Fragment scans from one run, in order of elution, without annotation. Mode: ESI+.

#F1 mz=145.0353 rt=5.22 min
strong (>30%): 122.0195
medium (5-30%): 121.9664 145.0354 97.0080 99.0445 62.9298 78.9976
weak (<5%): 104.0089 140.0295 103.9562 60.9872

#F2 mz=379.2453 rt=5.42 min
strong (>30%): 379.2453
medium (5-30%): 332.0321 76.0025 89.8987 71.0767

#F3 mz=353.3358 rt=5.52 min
strong (>30%): 85.0289 353.3354
weak (<5%): 285.2057

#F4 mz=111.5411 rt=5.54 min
strong (>30%): 88.0047 89.0023 97.0099 98.0076
medium (5-30%): 100.0110
weak (<5%): 79.9971

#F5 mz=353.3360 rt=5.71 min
strong (>30%): 85.0289 353.3355
medium (5-30%): 285.2054

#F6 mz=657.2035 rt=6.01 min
strong (>30%): 616.1759 557.1630 498.1499
medium (5-30%): 497.1426 483.1260

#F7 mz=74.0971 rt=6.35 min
strong (>30%): 74.0970 56.0502
medium (5-30%): 57.0342
weak (<5%): 57.0706

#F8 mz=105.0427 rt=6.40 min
strong (>30%): 105.0449 95.0495 61.0848
medium (5-30%): 53.0393 60.0815 79.0549

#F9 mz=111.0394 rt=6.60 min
strong (>30%): 88.0047 97.0099
medium (5-30%): 100.0113
weak (<5%): 106.0152 78.9993

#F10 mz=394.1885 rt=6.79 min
strong (>30%): 335.1511
medium (5-30%): 189.0057 174.9900 140.9846 131.0005 169.0156 155.0004 143.0000 185.0106 170.9953 167.0002 157.0161 116.9850 177.0208
weak (<5%): 203.0214 181.0154 183.0319 153.9923

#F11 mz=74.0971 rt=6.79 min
strong (>30%): 74.0970
medium (5-30%): 56.0503 57.0343
weak (<5%): 57.0706

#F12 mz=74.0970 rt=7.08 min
strong (>30%): 74.0970
medium (5-30%): 56.0502 57.0342
weak (<5%): 70.1350 57.0706

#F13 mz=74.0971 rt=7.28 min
strong (>30%): 74.0970
medium (5-30%): 56.0503 57.0342
weak (<5%): 57.0706

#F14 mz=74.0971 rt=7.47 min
strong (>30%): 74.0970
medium (5-30%): 56.0502 57.0342
weak (<5%): 57.0705 57.0455

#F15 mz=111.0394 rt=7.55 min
strong (>30%): 88.0047 97.0099
medium (5-30%): 100.0112
weak (<5%): 78.9992

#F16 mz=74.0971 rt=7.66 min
strong (>30%): 74.0970
medium (5-30%): 56.0502 57.0342
weak (<5%): 69.4693 57.0706

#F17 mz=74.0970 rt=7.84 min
strong (>30%): 74.0970
medium (5-30%): 56.0502 57.0342
weak (<5%): 57.0705

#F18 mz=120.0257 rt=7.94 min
strong (>30%): 102.0916
medium (5-30%): 92.0498 103.0545 72.9900

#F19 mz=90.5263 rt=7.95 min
strong (>30%): 72.0814
medium (5-30%): 65.0393 72.0109
weak (<5%): 70.0655

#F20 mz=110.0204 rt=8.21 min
strong (>30%): 87.0045
medium (5-30%): 110.0203 96.0097 77.9993 98.0139 69.0453
weak (<5%): 90.9478 74.9981 72.9377 99.0137 93.0450

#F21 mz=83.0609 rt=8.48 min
strong (>30%): 83.0608 56.0502
medium (5-30%): 70.1047
weak (<5%): 51.9157 63.7119

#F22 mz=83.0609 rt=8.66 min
strong (>30%): 56.0502 83.0609
medium (5-30%): 70.0211

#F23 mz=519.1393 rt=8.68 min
strong (>30%): 299.0613 91.0578 73.0473 167.0549
medium (5-30%): 149.0446 344.9753 415.0372 283.0304 281.0504 266.9987 114.0739
weak (<5%): 322.0790 359.0282 225.0414 239.0968 81.0704

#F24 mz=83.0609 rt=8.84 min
strong (>30%): 56.0502 83.0609
medium (5-30%): 70.0166

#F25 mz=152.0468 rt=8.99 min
strong (>30%): 111.0205 88.0047 97.0099
medium (5-30%): 115.9643 133.9747 138.9801 78.9993 100.0146
weak (<5%): 116.9721 110.0717 120.0257

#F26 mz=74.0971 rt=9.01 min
strong (>30%): 74.0970
medium (5-30%): 56.0502
weak (<5%): 57.0342 57.0705

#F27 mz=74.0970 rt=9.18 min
strong (>30%): 74.0970
medium (5-30%): 56.0502
weak (<5%): 57.0343 57.0706 57.0454 58.0658

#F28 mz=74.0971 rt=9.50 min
strong (>30%): 74.0970
medium (5-30%): 56.0502
weak (<5%): 57.0342 57.0706

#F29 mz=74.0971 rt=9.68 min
strong (>30%): 74.0970
medium (5-30%): 56.0502
weak (<5%): 57.0342 57.0706

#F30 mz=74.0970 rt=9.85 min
strong (>30%): 74.0970
medium (5-30%): 56.0502
weak (<5%): 57.0342 57.0706

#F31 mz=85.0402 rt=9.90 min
strong (>30%): 68.0501 85.0402 58.0659
medium (5-30%): 57.0455 56.0502

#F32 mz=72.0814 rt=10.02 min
strong (>30%): 72.0814
medium (5-30%): 55.0550 57.0580
weak (<5%): 55.0186 56.0502 54.0346 53.0394 70.0657

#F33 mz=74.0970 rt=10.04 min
strong (>30%): 74.0970
medium (5-30%): 56.0502
weak (<5%): 57.0342 57.0705

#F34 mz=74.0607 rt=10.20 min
strong (>30%): 74.0606
medium (5-30%): 56.0502
weak (<5%): 57.0343 57.0706

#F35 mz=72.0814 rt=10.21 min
strong (>30%): 72.0814
medium (5-30%): 55.0550 57.0581
weak (<5%): 55.0186 56.0502 54.0346 70.0658 53.0394

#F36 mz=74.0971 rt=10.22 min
strong (>30%): 74.0970
medium (5-30%): 56.0502
weak (<5%): 57.0343 57.0706

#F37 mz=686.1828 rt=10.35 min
strong (>30%): 355.0691 299.0612 225.0431 91.0578 285.0093 223.0646 73.0474
medium (5-30%): 283.0300 371.1016 268.9779 297.0825 429.0869 227.0224 266.9984 114.0734 281.0522 184.0736
weak (<5%): 373.0807

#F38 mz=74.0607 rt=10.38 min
strong (>30%): 74.0606
medium (5-30%): 56.0502
weak (<5%): 57.0343 57.0706

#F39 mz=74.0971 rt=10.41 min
strong (>30%): 74.0970
medium (5-30%): 56.0502
weak (<5%): 57.0343 57.0707

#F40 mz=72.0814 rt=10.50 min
strong (>30%): 72.0814
medium (5-30%): 55.0550 57.0580
weak (<5%): 55.0186 56.0502 54.0346 70.0658 53.0394

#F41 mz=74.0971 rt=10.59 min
strong (>30%): 74.0970
medium (5-30%): 56.0502
weak (<5%): 57.0342 58.0658 57.0706

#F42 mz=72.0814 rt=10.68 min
strong (>30%): 72.0814
medium (5-30%): 55.0550 57.0580
weak (<5%): 55.0186 56.0502 70.0657 54.0346 53.0393

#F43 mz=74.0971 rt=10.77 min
strong (>30%): 74.0970
medium (5-30%): 56.0502
weak (<5%): 57.0343 57.0706 58.0658

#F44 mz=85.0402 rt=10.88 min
strong (>30%): 68.0501 85.0401 58.0659
medium (5-30%): 56.0501 57.0454

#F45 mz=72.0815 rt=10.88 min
strong (>30%): 72.0814
medium (5-30%): 55.0550 57.0581
weak (<5%): 55.0186 56.0502 70.0658 53.0394 54.0346

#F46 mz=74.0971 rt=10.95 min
strong (>30%): 74.0970
medium (5-30%): 56.0502
weak (<5%): 57.0342 57.0706 58.0659

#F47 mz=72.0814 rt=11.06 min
strong (>30%): 72.0814
medium (5-30%): 55.0550 57.0580 55.0186
weak (<5%): 56.0502 70.0658 54.0345 53.0394

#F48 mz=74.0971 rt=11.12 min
strong (>30%): 74.0970
medium (5-30%): 56.0502
weak (<5%): 57.0343 58.0659 57.0706 59.0736

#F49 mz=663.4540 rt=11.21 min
strong (>30%): 327.0775 439.2029 383.1403 551.3289 495.2657 607.3911 57.0706
medium (5-30%): 251.0464 663.4524 147.1169 91.0547 233.0362

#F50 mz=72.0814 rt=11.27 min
strong (>30%): 72.0814
medium (5-30%): 55.0550 57.0580 55.0186
weak (<5%): 56.0502 70.0658 54.0346 53.0394

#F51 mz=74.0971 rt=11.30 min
strong (>30%): 74.0970
medium (5-30%): 56.0502
weak (<5%): 57.0342 58.0659 59.0737 57.0706

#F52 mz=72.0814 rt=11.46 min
strong (>30%): 72.0814
medium (5-30%): 55.0550 57.0581 55.0186
weak (<5%): 56.0503 70.0657 54.0346 53.0393

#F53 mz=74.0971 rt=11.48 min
strong (>30%): 74.0970
medium (5-30%): 56.0503
weak (<5%): 57.0343 58.0659 59.0737

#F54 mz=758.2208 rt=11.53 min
strong (>30%): 184.0734 299.0613 91.0578 167.0553
medium (5-30%): 86.0970 73.0474 124.9999 225.0424 114.0736 359.0282 149.0451 355.0707 429.0874 344.9767 239.0955 503.1076 415.0356 281.0509

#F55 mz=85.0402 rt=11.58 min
strong (>30%): 68.0501 85.0402 58.0659
medium (5-30%): 57.0455 56.0503

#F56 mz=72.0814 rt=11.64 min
strong (>30%): 72.0814
medium (5-30%): 55.0550 57.0580 55.0186
weak (<5%): 56.0503 70.0658 53.0394 54.0346

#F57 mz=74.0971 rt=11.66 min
strong (>30%): 74.0970
medium (5-30%): 56.0502
weak (<5%): 57.0342 58.0658 59.0736

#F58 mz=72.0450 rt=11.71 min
strong (>30%): 55.0550 72.0450 57.0581
medium (5-30%): 55.0186 56.0502 70.0658
weak (<5%): 53.0394 54.0346

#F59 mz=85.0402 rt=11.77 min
strong (>30%): 68.0501 85.0401 58.0659
medium (5-30%): 57.0456 56.0502

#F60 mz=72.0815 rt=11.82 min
strong (>30%): 72.0814
medium (5-30%): 55.0550 57.0580 55.0186
weak (<5%): 56.0502 70.0658 53.0393 54.0346

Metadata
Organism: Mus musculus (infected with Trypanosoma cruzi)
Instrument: Q Exactive
Preparation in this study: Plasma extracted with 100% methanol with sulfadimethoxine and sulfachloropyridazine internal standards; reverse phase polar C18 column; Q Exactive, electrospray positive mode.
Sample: material: blood plasma; health: acute Chagas disease; method: polar C18, positive mode, Q Exactive; treatment: carnitine; latitude and longitude as deposited: 35.19 N, 97.44 W; extract: methanol (100%)
Data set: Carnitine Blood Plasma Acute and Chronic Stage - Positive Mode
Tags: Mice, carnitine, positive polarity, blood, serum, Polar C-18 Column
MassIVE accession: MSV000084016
